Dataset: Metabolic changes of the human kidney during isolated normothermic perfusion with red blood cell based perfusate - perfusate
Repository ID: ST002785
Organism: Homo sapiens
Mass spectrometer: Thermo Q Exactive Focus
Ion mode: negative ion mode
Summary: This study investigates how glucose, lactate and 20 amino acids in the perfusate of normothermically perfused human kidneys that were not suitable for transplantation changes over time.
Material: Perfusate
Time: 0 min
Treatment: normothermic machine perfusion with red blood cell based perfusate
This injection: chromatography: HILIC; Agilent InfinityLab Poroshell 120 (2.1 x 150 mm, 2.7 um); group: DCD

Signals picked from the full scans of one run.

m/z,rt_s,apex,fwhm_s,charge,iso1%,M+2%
248.973,19,4.7e7,1,1,2,-
161.913,19,1.3e7,1,-,-,-
121.029,19,1.5e6,1,1,6,-
115.921,19,1.5e6,1,-,-,-
185.061,19,1.4e6,1,1,12,-
162.913,19,1.4e6,1,1,9,-
213.055,19,1.2e6,1,1,18,20
305.081,19,9.9e5,1,1,18,13
229.050,19,5.6e5,1,1,11,-
159.919,19,5.2e5,1,-,-,-
139.932,19,5.0e5,1,-,-,-
151.040,19,4.9e5,1,-,-,-
165.935,19,4.7e5,1,-,-,-
137.024,19,3.7e5,1,-,-,-
163.912,19,3.1e5,1,-,-,-
249.970,19,2.9e5,1,-,-,-
116.928,19,2.1e8,2,-,-,-
216.853,19,3.9e7,2,-,-,-
117.928,19,2.4e7,2,1,7,1
316.779,19,1.7e7,4,1,34,9
134.895,19,1.2e7,11,-,-,-
114.934,19,1.1e7,2,-,-,-
217.854,19,9.0e6,2,1,4,2
416.704,19,6.6e6,3,-,-,-
118.927,19,6.5e6,2,1,3,-
234.820,19,5.8e6,5,-,-,-
214.859,19,3.6e6,2,-,-,-
417.704,19,3.1e6,3,1,35,9
314.784,19,2.6e6,4,1,21,-
399.701,19,2.5e6,2,-,-,-
218.852,19,2.1e6,2,1,5,-
236.817,19,1.8e6,5,-,-,-
516.629,19,1.8e6,2,-,-,-
414.709,19,1.3e6,2,1,37,-
162.893,19,1.2e6,4,-,-,-
107.923,19,1.2e6,2,-,-,-
135.895,19,1.2e6,11,-,-,-
400.701,19,1.1e6,2,1,39,9
517.630,19,9.8e5,2,1,46,15
499.626,19,8.6e5,2,-,-,-
160.892,19,8.0e5,4,-,-,-
156.895,19,7.5e5,4,-,-,-
159.894,19,7.4e5,4,-,-,-
199.850,19,7.2e5,3,-,-,-
99.926,19,6.7e5,2,-,-,-
185.925,19,6.3e5,1,-,-,-
149.108,19,5.9e5,27,1,15,-
397.707,19,5.4e5,2,1,33,-
404.014,19,5.4e5,9,1,23,10
260.860,19,5.3e5,1,-,-,-
204.904,19,5.2e5,3,-,-,-
232.825,19,5.1e5,4,-,-,-
164.895,19,4.7e5,4,-,-,-
500.626,19,4.7e5,2,-,-,-
256.846,19,4.7e5,6,-,-,-
158.893,19,4.7e5,4,-,-,-
514.635,19,4.5e5,1,1,36,-
699.475,19,3.9e5,2,1,70,47
299.775,19,3.8e5,2,1,28,-
137.892,19,3.8e5,9,-,-,-
215.859,19,3.7e5,2,-,-,-
201.905,19,3.4e5,11,-,-,-
599.552,19,3.1e5,2,1,61,38
202.903,19,3.1e5,3,-,-,-
262.818,19,3.0e5,3,-,-,-
198.905,19,3.0e5,3,-,-,-
235.820,20,1.1e6,5,-,-,-
237.817,20,3.7e5,4,-,-,-
158.939,20,1.9e6,7,-,-,-
123.902,20,3.4e5,4,-,-,-
183.934,20,3.4e5,15,-,-,-
159.939,20,5.1e5,11,-,-,-
182.093,21,8.9e5,70,1,10,-
73.029,21,1.3e6,91,-,-,-
212.075,22,7.1e6,75,1,10,4
136.892,22,3.3e6,11,-,-,-
132.900,22,6.3e5,12,-,-,-
394.756,22,3.8e5,6,1,43,14
147.093,22,1.1e6,71,1,9,-
160.935,23,1.4e6,12,-,-,-
294.831,24,2.1e6,11,1,26,8
94.980,28,1.5e6,75,-,-,-
166.054,30,4.4e5,14,-,-,-
82.030,36,2.1e6,72,-,-,-
166.054,38,4.7e5,13,-,-,-
195.906,38,4.4e5,64,-,-,-
194.906,40,2.7e6,64,-,-,-
133.077,50,4.1e5,71,-,-,-
239.067,63,1.7e6,4,1,10,1
132.868,63,3.3e5,39,-,-,-
265.148,67,1.2e6,3,1,11,4
188.986,68,2.9e5,4,1,6,4
325.184,68,4.8e5,4,1,18,-
187.007,69,3.2e5,3,1,7,5
311.168,70,4.4e5,5,1,17,4
205.160,77,4.2e5,15,1,14,-
313.078,78,6.3e6,15,1,24,13
112.985,79,5.3e5,31,-,-,-
396.348,79,4.9e5,13,1,25,-
239.060,80,1.4e7,14,-,-,-
240.059,80,2.2e6,13,1,7,5
241.056,80,1.4e6,14,-,-,-
115.007,82,1.3e6,71,-,-,-
153.103,82,3.1e5,9,1,8,-
224.062,83,1.8e6,7,2,20,-
239.129,83,4.1e5,3,1,12,-
138.013,83,5.1e5,73,1,6,-
225.062,85,3.0e6,6,1,3,5
299.201,85,5.6e5,3,1,20,-
165.041,85,9.3e6,18,1,4,6
166.040,85,8.8e5,11,-,-,-
117.004,85,4.6e5,71,-,-,-
171.139,86,3.8e6,8,1,10,-
303.233,87,1.5e6,5,-,-,-
109.041,88,5.4e5,72,-,-,-
301.217,89,9.4e5,10,-,-,-
163.087,89,7.4e5,72,1,9,-
123.056,89,3.2e5,72,-,-,-
304.236,89,3.0e5,5,-,-,-
283.264,89,3.3e7,3,1,19,2
281.248,89,1.9e7,4,1,19,-
279.233,89,1.8e7,3,1,19,-
223.028,89,4.2e6,14,-,-,-
277.217,89,2.8e6,3,1,19,-
297.047,89,1.4e6,16,-,-,-
269.248,89,9.6e5,3,1,19,-
351.220,89,6.5e5,2,1,17,-
149.009,89,6.2e5,17,-,-,-
371.066,89,5.7e5,16,1,28,-
224.027,89,5.1e5,14,-,-,-
267.233,89,4.2e5,3,1,19,-
225.025,89,3.7e5,14,-,-,-
379.252,89,2.9e5,3,1,30,-
343.285,89,2.9e5,2,1,27,47
255.233,89,6.1e7,2,1,17,1
299.026,89,2.4e6,3,-,-,-
241.217,89,1.7e6,2,1,16,-
373.045,89,1.1e6,5,1,30,15
315.254,89,9.0e5,3,1,20,31
241.039,89,8.6e5,6,-,-,-
149.072,89,7.8e5,65,-,-,-
243.899,89,6.3e5,2,-,-,-
447.064,89,4.5e5,7,1,37,18
300.025,89,4.4e5,3,-,-,-
315.058,89,3.7e5,5,1,16,66
349.074,89,3.6e5,15,-,-,-
301.023,89,3.2e5,3,-,-,-
277.144,90,5.9e6,2,1,16,2
350.358,90,6.9e5,2,1,11,-
510.611,90,3.3e5,2,1,30,-
254.371,90,1.0e8,2,1,15,1
253.365,90,2.3e7,2,-,-,-
227.201,90,3.4e6,2,1,12,-
314.392,90,3.0e6,2,1,17,12
252.359,90,3.0e6,2,-,-,-
313.386,90,6.7e5,2,-,-,-
137.024,90,5.9e5,3,1,8,-
509.749,90,5.1e5,2,1,28,-
185.154,90,3.9e5,3,1,12,-
213.186,90,3.7e5,2,-,-,-
336.374,90,3.5e5,2,-,-,-
251.352,90,3.3e5,2,-,-,-
301.006,90,3.2e5,3,-,-,-
293.176,90,4.0e6,2,1,17,-
199.170,90,3.7e6,2,1,10,-
225.007,90,1.9e6,3,-,-,-
297.243,90,1.3e6,2,1,21,-
398.486,90,6.3e5,2,1,23,-
311.222,90,5.7e5,2,1,20,-
300.376,90,5.3e5,2,1,22,-
595.494,90,5.1e5,2,1,42,-
171.102,90,4.2e5,3,-,-,-
593.478,90,4.1e5,2,1,36,-
151.051,90,3.7e5,9,-,-,-
269.212,90,3.4e5,2,-,-,-
356.171,90,3.2e5,2,-,-,-
299.259,90,2.9e5,2,-,-,-
271.228,90,2.8e5,3,1,22,-
226.007,90,2.8e5,3,-,-,-
157.123,91,6.3e6,2,1,9,-
143.154,91,3.9e5,2,-,-,-
467.375,91,3.4e5,2,1,31,-
346.099,91,5.0e6,16,-,-,-
167.020,91,4.5e5,4,-,-,-
287.222,91,3.2e5,2,1,20,-
286.078,91,2.2e6,14,-,-,-
166.054,91,1.2e6,16,1,6,5
165.019,91,1.2e6,4,-,-,-
143.152,91,3.9e5,1,-,-,-
143.062,92,4.3e5,4,1,11,-
166.983,92,3.1e5,85,-,-,-
347.102,93,5.4e5,16,-,-,-
108.996,93,3.0e5,18,-,-,-
348.095,93,3.1e5,15,-,-,-
155.874,94,7.4e5,15,-,-,-
84.009,94,4.6e5,17,-,-,-
157.872,94,4.1e5,14,-,-,-
141.017,94,6.3e6,19,1,4,-
120.038,95,5.0e5,43,-,-,-
225.111,97,1.4e6,4,1,9,-
234.976,97,2.9e5,17,-,-,-
143.108,98,2.2e8,9,1,9,-
203.129,98,1.8e6,8,1,11,-
287.223,98,4.3e5,2,1,19,-
89.024,100,4.0e5,21,-,-,-
143.062,100,3.6e5,7,-,-,-
143.153,102,3.9e5,9,-,-,-
245.895,103,4.4e5,6,-,-,-
243.899,103,1.2e6,6,-,-,-
143.061,103,3.5e5,4,-,-,-
134.865,104,4.9e5,10,-,-,-
216.880,104,7.3e5,5,-,-,-
218.876,104,4.2e5,6,-,-,-
193.854,104,3.5e5,7,-,-,-
189.861,105,1.1e6,7,-,-,-
191.858,105,8.8e5,7,-,-,-
132.868,105,7.8e5,14,-,-,-
146.966,110,1.7e6,25,-,-,-
132.900,111,7.1e5,10,-,-,-
136.892,111,3.4e6,10,-,-,-
134.895,112,1.2e7,10,-,-,-
135.895,112,1.3e6,10,-,-,-
115.007,114,1.2e6,17,-,-,-
119.947,114,4.9e5,17,-,-,-
117.004,114,4.2e5,93,-,-,-
182.093,115,6.4e5,13,1,9,-
115.921,116,2.3e6,8,1,11,3
172.958,116,4.1e5,7,-,-,-
132.923,116,2.9e5,8,-,-,-
130.944,116,1.5e6,8,-,-,-
165.019,117,1.4e6,17,-,-,-
155.001,117,5.3e6,8,-,-,-
239.095,118,2.8e6,7,-,-,-
114.934,118,6.0e5,8,-,-,-
265.148,119,2.9e5,8,-,-,-
311.168,120,5.0e5,7,1,19,-
325.184,120,4.9e5,7,-,-,-
339.199,120,3.0e5,7,-,-,-
281.248,120,7.2e6,2,1,18,-
279.233,120,4.2e6,2,1,19,-
379.252,120,1.6e6,2,1,19,-
121.031,120,4.3e5,8,-,-,-
267.233,120,4.1e5,2,-,-,-
377.236,120,3.8e5,2,1,21,-
317.225,120,3.6e5,2,1,17,28
311.295,120,3.4e5,2,1,18,-
345.281,120,3.2e5,2,1,26,-
283.264,121,2.7e7,3,1,20,2
116.928,121,1.3e7,8,-,-,-
319.240,121,1.1e6,2,1,17,31
269.248,121,9.8e5,2,1,20,-
224.062,121,6.0e5,3,2,25,-
137.024,121,5.1e5,2,1,9,-
118.927,121,3.8e5,8,-,-,-
255.233,121,4.8e7,2,1,17,1
351.220,121,2.4e6,2,1,17,-
253.217,121,2.3e6,2,1,18,-
87.009,121,2.0e6,8,1,4,-
117.929,121,1.6e6,8,1,7,-
130.957,121,9.6e5,8,-,-,-
291.209,121,9.5e5,2,1,19,29
80.917,121,7.6e5,8,-,-,-
78.919,121,6.7e5,8,-,-,-
225.007,121,6.1e5,2,-,-,-
315.253,121,5.6e5,2,1,29,109
277.217,121,5.3e5,2,1,20,-
254.371,121,2.9e7,2,1,14,1
253.365,121,6.4e6,2,-,-,-
227.201,121,3.3e6,2,1,13,-
241.217,121,1.9e6,2,1,16,-
151.051,121,1.4e6,3,1,8,-
350.358,121,1.3e6,2,1,14,-
94.980,121,9.7e5,9,-,-,-
252.358,121,8.3e5,2,-,-,-
314.392,121,7.6e5,2,1,24,55
278.995,121,6.0e5,2,-,-,-
399.348,121,4.2e5,3,1,33,-
398.486,121,4.1e5,2,1,24,-
290.348,121,3.3e5,2,-,-,-
132.954,121,3.1e5,8,-,-,-
349.352,121,3.0e5,2,-,-,-
213.186,121,2.8e5,3,-,-,-
322.055,122,4.1e6,4,1,7,38
297.243,122,3.3e5,3,1,20,-
92.928,122,1.5e6,126,-,-,-
199.170,122,1.3e6,3,1,13,-
94.925,122,9.3e5,126,-,-,-
277.144,122,1.5e6,2,1,18,-
115.007,122,1.2e6,2,-,-,-
380.013,122,3.8e5,5,1,13,70
171.139,123,1.4e6,4,1,11,-
157.123,123,8.9e6,3,1,9,-
293.176,124,1.6e6,3,1,21,-
129.056,124,1.4e6,6,-,-,-
277.202,124,3.8e5,3,-,-,-
143.107,124,8.9e8,4,1,9,-
287.222,124,7.9e6,3,1,16,2
203.129,124,5.4e6,4,1,9,8
309.204,124,1.6e6,3,1,19,-
201.066,124,5.9e5,5,-,-,-
329.152,124,3.5e5,3,1,24,37
225.111,125,2.4e6,4,1,12,-
330.919,125,3.8e5,13,-,-,-
195.906,125,4.4e5,16,-,-,-
189.113,125,2.9e5,5,-,-,-
206.942,126,3.0e5,35,-,-,-
171.102,126,3.8e5,33,-,-,-
194.906,127,2.7e6,17,-,-,-
129.092,129,8.3e5,8,-,-,-
238.913,132,3.6e5,33,-,-,-
160.935,134,1.8e6,49,-,-,-
159.939,135,5.0e5,110,-,-,-
115.076,139,7.6e5,21,-,-,-
130.957,156,3.9e5,117,-,-,-
134.865,156,5.4e5,67,-,-,-
279.039,181,4.0e5,21,1,10,-
135.031,191,2.5e6,29,1,4,-
171.008,191,6.6e5,28,-,-,-
208.934,191,5.1e5,60,-,-,-
106.923,200,2.9e5,42,-,-,-
70.946,201,1.9e6,47,-,-,-
72.943,201,1.6e6,51,-,-,-
123.949,201,5.8e5,40,-,-,-
74.940,201,3.1e5,51,-,-,-
87.973,201,1.1e6,42,-,-,-
140.976,201,2.9e6,42,-,-,-
142.973,201,2.9e6,43,-,-,-
195.976,201,1.7e6,36,-,-,-
193.979,201,1.3e6,36,-,-,-
144.970,201,1.0e6,42,-,-,-
89.970,201,7.8e5,45,-,-,-
108.920,201,3.2e5,37,-,-,-
198.954,202,4.7e5,43,-,-,-
197.973,203,8.5e5,36,-,-,-
125.946,204,5.7e5,44,-,-,-
252.941,207,5.2e5,48,-,-,-
330.918,209,4.5e5,44,-,-,-
166.835,212,3.7e5,97,-,-,-
164.839,213,8.9e5,98,-,-,-
158.939,215,9.7e5,61,-,-,-
162.842,215,8.0e5,100,-,-,-
220.971,215,6.2e5,60,-,-,-
174.964,217,7.3e5,12,-,-,-
98.967,217,5.4e5,47,-,-,-
184.005,217,2.9e5,14,-,-,-
148.028,218,1.0e7,31,-,-,-
150.025,218,3.4e6,30,1,4,-
96.970,219,1.4e6,121,1,1,-
149.031,219,4.4e5,29,-,-,-
333.040,221,3.5e5,21,1,9,104
165.019,223,1.2e6,30,1,8,-
137.892,225,4.2e5,51,-,-,-
135.971,225,4.1e5,106,-,-,-
261.087,227,4.4e5,28,-,-,-
146.046,228,3.6e5,67,-,-,-
134.895,233,1.7e7,51,-,-,-
136.892,233,4.9e6,51,-,-,-
135.895,233,1.8e6,52,-,-,-
132.900,233,1.0e6,48,-,-,-
175.047,240,5.7e5,33,-,-,-
112.051,242,2.5e7,31,1,4,-
119.947,243,4.8e5,70,-,-,-
146.966,245,2.6e6,82,-,-,-
199.038,254,3.4e5,34,-,-,-
103.040,276,3.3e5,53,-,-,-
94.980,276,2.8e5,64,-,-,-
194.906,291,8.2e5,204,-,-,-
135.895,318,3.0e5,74,-,-,-
146.983,324,4.7e5,73,-,-,-
158.072,324,9.1e5,340,-,-,-
186.103,324,2.2e6,425,-,-,-
171.027,325,9.5e5,65,-,-,-
214.135,325,3.3e5,447,-,-,-
89.046,325,2.9e5,3,-,-,-
89.047,330,3.3e5,7,-,-,-
200.119,332,6.7e5,442,-,-,-
185.012,332,4.0e5,53,-,-,-
189.046,332,3.7e5,39,-,-,-
89.002,332,3.1e5,2,-,-,-
89.047,334,3.3e5,4,-,-,-
91.028,335,6.1e5,52,1,7,-
187.042,335,3.1e7,44,1,7,-
90.027,335,3.3e6,51,-,-,-
186.045,336,7.3e6,44,-,-,-
179.056,336,4.1e6,62,1,6,-
376.110,336,4.7e5,54,-,-,-
115.021,336,3.4e5,50,-,-,-
89.024,337,9.6e7,52,-,-,-
288.986,338,2.9e5,46,-,-,-
201.038,338,1.8e6,46,1,7,-
89.001,338,3.0e5,2,-,-,-
89.047,339,3.3e5,6,-,-,-
269.088,342,1.2e6,60,-,-,-
89.002,343,2.9e5,3,-,-,-
115.007,377,1.0e6,425,-,-,-
243.899,400,4.7e5,81,-,-,-
103.040,404,3.3e5,44,-,-,-
160.935,417,3.0e5,140,-,-,-
94.980,422,3.2e5,113,-,-,-
82.030,436,1.4e6,447,-,-,-
